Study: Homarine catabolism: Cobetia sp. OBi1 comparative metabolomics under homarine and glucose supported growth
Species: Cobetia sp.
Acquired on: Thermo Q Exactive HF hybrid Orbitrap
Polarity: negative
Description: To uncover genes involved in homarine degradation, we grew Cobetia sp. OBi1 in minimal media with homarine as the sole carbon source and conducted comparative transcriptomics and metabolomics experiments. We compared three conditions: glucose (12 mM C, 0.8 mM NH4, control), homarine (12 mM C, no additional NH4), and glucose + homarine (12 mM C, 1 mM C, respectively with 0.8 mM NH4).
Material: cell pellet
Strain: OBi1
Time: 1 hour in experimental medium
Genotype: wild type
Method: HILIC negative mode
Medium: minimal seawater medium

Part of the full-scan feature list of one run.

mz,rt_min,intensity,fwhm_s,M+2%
85.998,0.09,6.2e7,5,-
96.969,0.09,8.0e5,4,-
72.992,0.09,7.6e5,4,-
88.003,0.09,6.7e5,6,-
63.991,0.09,3.1e5,4,-
116.927,0.10,5.7e6,4,-
80.964,0.10,4.6e6,21,-
83.024,0.10,1.5e6,4,-
85.028,0.10,1.4e6,4,-
107.035,0.10,8.8e5,4,-
146.965,0.10,8.5e5,3,-
94.992,0.10,6.1e5,4,-
132.056,0.10,5.4e5,3,-
145.051,0.10,4.8e5,3,-
68.013,0.10,4.4e5,4,-
115.003,0.10,4.0e5,16,-
122.035,0.10,3.4e5,5,-
98.024,0.10,3.4e5,49,-
88.987,0.10,3.3e5,4,-
87.019,0.10,3.3e5,5,-
82.029,0.10,3.1e5,7,-
96.959,0.14,5.3e6,6,-
117.018,0.15,1.1e6,15,-
106.040,0.17,6.8e6,4,-
120.056,0.17,3.4e5,4,-
130.040,0.17,2.9e5,4,-
201.981,0.19,3.0e5,26,-
212.075,0.20,1.6e8,17,4
75.008,0.20,6.7e5,77,-
210.059,0.20,6.3e5,14,-
141.000,0.20,5.4e5,15,-
61.995,0.22,7.9e6,527,-
62.996,0.22,6.5e6,527,-
112.998,0.22,8.5e5,11,-
72.008,0.22,7.7e5,26,-
61.001,0.22,5.5e5,7,-
73.028,0.22,5.2e5,33,-
109.040,0.25,9.2e5,10,-
65.013,0.25,8.6e5,4,-
91.029,0.25,6.6e5,4,-
82.040,0.25,6.5e5,4,-
86.024,0.25,6.4e5,57,-
92.024,0.25,4.9e5,6,-
145.051,0.25,3.8e5,6,-
110.035,0.25,3.0e5,6,-
76.987,0.36,3.5e5,5,-
106.040,0.42,7.2e6,4,-
107.035,0.42,1.0e6,5,-
132.056,0.42,7.0e5,4,-
91.029,0.42,6.8e5,5,-
120.056,0.42,4.1e5,4,-
163.062,0.42,3.1e5,4,-
105.045,0.42,3.0e5,5,-
112.998,0.51,6.5e5,21,-
83.024,0.57,8.3e5,26,-
96.976,0.57,4.1e5,8,-
61.987,0.59,2.7e6,6,-
106.040,0.68,4.2e6,5,-
107.035,0.68,7.2e5,5,-
132.056,0.68,4.3e5,4,-
61.987,0.73,2.6e6,10,-
96.976,0.76,4.4e5,8,-
61.987,0.90,2.3e6,7,-
156.012,0.98,1.1e7,506,5
83.024,0.98,5.8e5,8,-
210.059,0.98,4.6e5,17,-
61.001,0.98,3.9e5,60,-
214.080,0.98,3.8e5,28,-
96.976,1.02,5.0e5,8,-
61.001,1.02,3.3e5,5,-
106.040,1.05,7.0e6,8,-
65.013,1.05,1.4e6,4,-
83.024,1.05,1.4e6,3,-
109.040,1.05,1.0e6,8,-
82.040,1.05,7.6e5,4,-
91.029,1.05,7.6e5,8,-
92.024,1.05,6.1e5,4,-
76.987,1.05,5.1e5,4,-
68.013,1.05,3.6e5,4,-
145.051,1.05,3.5e5,4,-
214.081,1.05,3.1e5,13,-
136.051,1.05,3.1e5,4,-
99.019,1.05,2.9e5,4,-
130.040,1.12,3.5e5,8,-
76.969,1.13,8.5e5,56,-
112.998,1.17,5.7e5,191,-
248.973,1.19,9.0e6,575,-
61.987,1.19,3.2e6,12,-
107.035,1.20,9.9e5,4,-
132.056,1.20,6.3e5,4,-
107.043,1.20,4.0e5,4,-
120.056,1.20,3.9e5,5,-
145.051,1.20,3.8e5,4,-
121.051,1.20,3.8e5,4,-
65.013,1.25,3.5e5,8,-
96.959,1.32,7.6e5,36,-
96.976,1.36,5.7e5,18,-
733.503,1.37,4.9e5,6,11
75.008,1.37,4.6e5,25,-
339.200,1.37,3.8e5,8,-
719.487,1.37,3.3e5,7,18
325.185,1.39,4.9e5,10,-
132.056,1.39,4.9e5,5,-
106.040,1.41,5.7e6,4,-
311.169,1.41,7.1e5,10,-
120.056,1.41,3.6e5,5,-
145.051,1.41,3.3e5,5,-
295.264,1.42,8.6e5,8,-
297.153,1.42,4.7e5,9,-
281.249,1.44,2.2e6,9,-
255.233,1.46,3.9e6,14,1
267.233,1.46,1.9e6,9,2
253.217,1.48,1.5e6,9,-
283.264,1.48,1.3e6,128,-
248.080,1.49,1.8e6,10,-
199.170,1.51,6.8e5,8,-
215.165,1.53,9.8e5,7,-
96.976,1.53,5.5e5,11,-
241.072,1.53,4.9e5,9,-
171.138,1.58,3.0e6,7,-
82.040,1.58,4.4e5,14,-
162.982,1.58,3.9e5,6,-
157.123,1.61,3.6e6,7,-
143.107,1.68,2.7e6,6,-
96.976,1.73,5.4e5,8,-
120.056,1.73,2.9e5,4,-
129.091,1.80,1.4e6,7,-
242.176,1.80,3.5e5,7,-
107.035,1.82,6.4e5,4,-
132.056,1.82,4.3e5,4,-
207.012,1.85,1.8e6,6,5
112.985,1.87,3.5e5,9,-
96.976,1.90,6.0e5,15,-
61.987,1.99,2.9e6,12,-
75.008,1.99,4.5e5,33,-
115.075,2.00,6.0e6,6,-
96.976,2.04,5.4e5,4,-
138.019,2.06,5.3e5,9,-
61.987,2.09,2.6e6,8,-
106.040,2.11,8.1e6,6,1
109.040,2.11,9.6e5,7,3
132.056,2.11,7.5e5,6,-
145.051,2.11,5.0e5,5,-
120.056,2.11,4.4e5,6,-
105.045,2.11,3.4e5,6,-
130.040,2.11,3.2e5,6,-
121.051,2.11,3.1e5,6,-
83.024,2.12,1.1e6,12,-
107.035,2.12,1.1e6,6,-
65.013,2.12,8.5e5,6,-
91.029,2.12,8.4e5,6,-
82.040,2.12,7.3e5,7,-
92.024,2.12,5.9e5,7,-
133.051,2.12,3.4e5,6,-
68.013,2.12,3.1e5,7,-
110.035,2.12,3.0e5,7,-
136.051,2.12,2.9e5,6,-
135.044,2.14,9.5e5,5,3
61.987,2.23,2.6e6,12,-
169.008,2.23,4.5e5,5,-
237.124,2.24,6.8e5,7,-
101.060,2.26,4.6e6,4,-
91.021,2.26,3.6e6,4,-
209.045,2.28,2.5e6,4,-
121.028,2.28,2.0e6,4,-
357.062,2.28,7.2e5,3,-
178.027,2.28,6.0e5,3,-
312.171,2.28,3.1e5,4,-
166.054,2.31,1.5e6,496,-
172.957,2.33,1.8e6,157,-
154.947,2.36,5.5e5,144,-
87.044,2.38,3.8e5,98,-
96.976,2.39,5.8e5,4,-
96.959,2.39,4.9e5,64,-
114.935,2.41,6.4e5,269,-
337.906,2.41,4.8e5,26,-
116.933,2.41,3.2e5,75,-
61.987,2.50,2.6e6,5,-
96.959,2.51,6.8e5,10,-
124.990,2.53,1.1e6,20,5
96.976,2.53,6.9e5,23,-
132.056,2.58,5.5e5,6,-
61.987,2.66,2.8e6,10,-
125.035,2.75,1.9e6,33,-
241.083,2.75,3.9e5,34,-
304.079,2.77,2.9e5,34,-
106.040,2.80,5.7e6,7,-
109.040,2.80,8.2e5,7,-
107.035,2.80,7.6e5,7,-
91.029,2.80,6.0e5,7,-
65.013,2.80,5.2e5,9,-
132.056,2.80,4.8e5,7,-
82.040,2.80,4.6e5,11,-
92.024,2.80,3.8e5,10,-
145.051,2.80,3.4e5,6,-
120.056,2.80,3.0e5,6,-
61.987,2.82,2.6e6,7,-
96.976,2.83,6.5e5,27,-
129.060,2.99,6.7e6,19,-
133.991,2.99,9.9e5,23,-
106.040,3.04,5.9e6,4,-
107.035,3.04,9.3e5,4,-
91.029,3.04,5.5e5,5,-
132.056,3.04,5.1e5,4,-
145.051,3.04,3.7e5,4,-
120.056,3.04,3.3e5,4,-
61.987,3.05,2.6e6,10,-
130.063,3.07,3.5e5,20,-
61.987,3.12,2.4e6,6,-
65.013,3.14,6.1e5,7,-
82.040,3.16,4.5e5,9,-
85.028,3.24,3.9e5,122,-
106.040,3.27,6.6e6,11,1
83.024,3.27,1.1e6,13,-
109.040,3.27,9.2e5,11,-
107.035,3.27,8.5e5,11,-
91.029,3.27,6.7e5,11,-
132.056,3.27,5.6e5,11,-
92.024,3.27,5.4e5,4,-
145.051,3.27,3.9e5,4,-
120.056,3.27,3.4e5,11,-
96.976,3.31,6.5e5,13,-
75.008,3.38,5.2e5,75,-
85.028,3.39,3.5e5,223,-
109.040,3.46,8.0e5,5,-
91.029,3.46,7.7e5,16,-
132.056,3.46,6.5e5,10,-
120.056,3.46,4.3e5,10,-
106.040,3.48,6.4e6,10,1
107.035,3.48,8.5e5,11,-
92.024,3.48,4.4e5,11,-
145.051,3.48,3.6e5,10,-
61.987,3.53,2.6e6,7,-
186.006,3.53,4.3e5,22,-
109.040,3.56,5.6e5,7,-
83.024,3.64,1.0e6,13,-
109.040,3.64,9.5e5,4,-
65.013,3.64,5.6e5,5,-
82.040,3.64,5.1e5,5,-
61.987,3.68,2.5e6,11,-
87.008,3.69,1.0e6,27,-
274.094,3.69,9.4e5,28,-
106.040,3.71,5.3e6,14,-
132.056,3.71,4.8e5,14,-
96.976,3.81,6.9e5,31,-
189.033,3.83,7.2e5,47,-
111.019,3.84,2.8e6,17,-
61.987,3.86,2.8e6,11,-
83.024,3.88,8.3e5,10,-
65.013,3.88,5.3e5,5,-
92.024,3.88,3.3e5,7,-
96.976,4.15,6.3e5,17,-
103.039,4.15,4.1e5,5,-
91.029,4.18,5.5e5,17,-
65.013,4.18,5.1e5,4,-
93.033,4.21,3.7e5,108,-
83.024,4.25,7.7e5,28,-
61.001,4.26,3.2e5,12,-
126.904,4.33,9.9e5,17,-
106.040,4.36,6.8e6,4,1
107.035,4.36,9.6e5,8,-
132.056,4.36,5.7e5,4,-
235.953,4.36,4.8e5,28,-
146.965,4.36,4.7e5,21,-
145.051,4.36,4.0e5,4,-
120.056,4.36,4.0e5,4,-
130.040,4.36,3.7e5,4,-
205.159,4.36,3.5e5,499,-
92.024,4.36,3.5e5,21,-
82.040,4.41,2.9e5,17,-
96.976,4.42,6.5e5,4,-
61.987,4.44,2.4e7,22,-
96.976,4.49,6.1e5,9,-
271.075,4.51,4.9e5,26,-
61.996,4.55,5.0e5,20,-
266.090,4.57,1.2e6,32,-
329.085,4.57,1.2e6,27,-
334.071,4.57,4.0e5,29,-
139.031,4.62,5.4e6,32,-
179.087,4.62,3.1e6,37,-
104.042,4.62,6.0e5,15,-
135.050,4.63,9.8e5,33,-
134.046,4.68,1.8e7,34,-
135.043,4.68,3.3e5,33,-
106.040,4.78,5.9e6,7,-
109.040,4.78,7.5e5,8,-
91.029,4.78,6.1e5,8,-
132.056,4.78,4.9e5,6,-
180.094,4.78,4.1e5,37,-
145.051,4.78,3.3e5,8,-
82.040,4.83,3.5e5,9,-
65.013,4.84,4.4e5,8,-
89.023,4.87,4.6e5,10,-
96.976,4.89,6.0e5,15,-
93.000,4.90,3.1e5,18,-
164.071,4.92,2.1e6,26,-
65.013,4.97,4.6e5,4,-
89.023,5.00,5.1e5,10,-
103.039,5.02,1.6e7,47,-
61.987,5.07,2.5e6,4,-
104.042,5.08,6.9e5,30,-
96.976,5.23,6.3e5,6,-
106.040,5.25,4.1e6,6,-
107.035,5.25,7.1e5,6,-
132.056,5.25,4.2e5,6,-
61.987,5.27,2.5e6,13,-
160.061,5.32,1.2e6,47,8
96.976,5.32,6.2e5,4,-
112.998,5.35,3.1e5,12,-
96.976,5.36,6.2e5,6,-
89.023,5.36,5.7e5,34,-
83.024,5.39,1.0e6,8,-
109.040,5.39,6.0e5,8,-
82.040,5.39,4.4e5,7,-
65.013,5.39,3.8e5,7,-
92.024,5.39,3.0e5,7,-
106.040,5.57,6.5e6,5,-
107.035,5.57,8.8e5,8,-
109.040,5.57,7.9e5,8,-
132.056,5.57,4.9e5,6,-
145.051,5.57,3.9e5,4,-
120.056,5.57,3.6e5,5,-
130.040,5.57,2.9e5,5,-
139.058,5.62,5.7e5,25,-
91.029,5.83,5.2e5,9,-
65.013,5.83,4.7e5,4,-
132.056,5.83,4.4e5,9,-
107.043,5.83,3.1e5,8,-
120.056,5.83,3.0e5,9,-
487.132,5.85,3.1e5,23,-
243.062,5.88,6.7e6,30,1
111.019,5.88,5.8e6,31,-
61.987,5.88,1.9e6,9,-
306.058,5.88,1.6e6,36,-
279.039,5.93,3.7e5,31,-
114.935,5.95,5.8e5,173,-
61.987,6.04,1.9e6,4,-
106.040,6.11,5.7e6,10,-
107.035,6.11,8.7e5,14,-
91.029,6.11,5.7e5,14,-
132.056,6.11,4.8e5,13,-
120.056,6.11,3.0e5,9,-
61.987,6.20,2.0e6,9,-
159.077,6.20,2.9e5,62,-
61.987,6.26,2.2e6,6,-
65.013,6.36,3.7e5,7,-
61.987,6.40,2.0e6,6,-
135.030,6.41,1.9e6,25,-
61.987,6.45,2.1e6,6,-
155.009,6.46,3.1e5,45,-
83.024,6.51,9.5e5,14,-
65.013,6.51,4.1e5,5,-
82.040,6.53,4.7e5,10,-
92.024,6.53,4.6e5,12,-
61.987,6.56,2.1e6,4,-
128.034,6.63,1.5e6,49,-
126.997,6.63,1.3e6,44,-
61.987,6.65,2.1e6,5,-
130.086,6.65,4.5e5,50,-
106.040,6.73,3.1e6,4,-
107.035,6.73,5.1e5,4,-
82.040,6.73,3.8e5,4,-
132.056,6.73,3.3e5,5,-
96.976,6.83,8.6e5,130,-
95.979,6.88,1.2e6,484,-
61.987,6.90,2.1e6,15,-
61.987,6.98,2.1e6,9,-
65.013,7.08,3.7e5,6,-
92.024,7.08,3.3e5,6,-
76.969,7.14,1.2e6,454,-
154.947,7.14,7.7e5,64,-
94.979,7.16,2.3e7,494,-
172.957,7.16,2.6e6,64,-
146.045,7.19,4.5e5,14,-
305.679,7.53,3.9e5,50,-
61.987,7.56,1.4e6,4,-
169.849,7.59,4.2e5,57,-
78.918,7.68,2.1e7,45,-
178.844,7.68,4.2e5,39,-
80.916,7.69,2.6e7,45,-
142.916,7.69,3.7e6,47,1
180.842,7.69,4.3e5,36,-
267.074,7.69,3.8e5,22,-
106.040,7.76,3.1e6,6,-
107.035,7.76,5.2e5,7,-
65.013,7.76,3.8e5,4,-
132.056,7.76,3.2e5,7,-
92.024,7.76,3.1e5,4,-
140.918,7.83,3.5e6,49,-
61.987,7.83,1.8e6,41,-
61.001,7.83,4.0e5,26,-
303.681,7.85,8.1e5,51,-
301.683,7.85,6.9e5,49,-
96.976,7.87,8.1e5,9,-
356.876,7.87,3.0e5,40,-
358.874,7.94,2.9e5,40,-
182.824,7.97,4.4e5,54,-
114.935,8.00,3.1e5,30,-
254.882,8.02,1.9e6,73,-
252.884,8.02,1.9e6,70,-
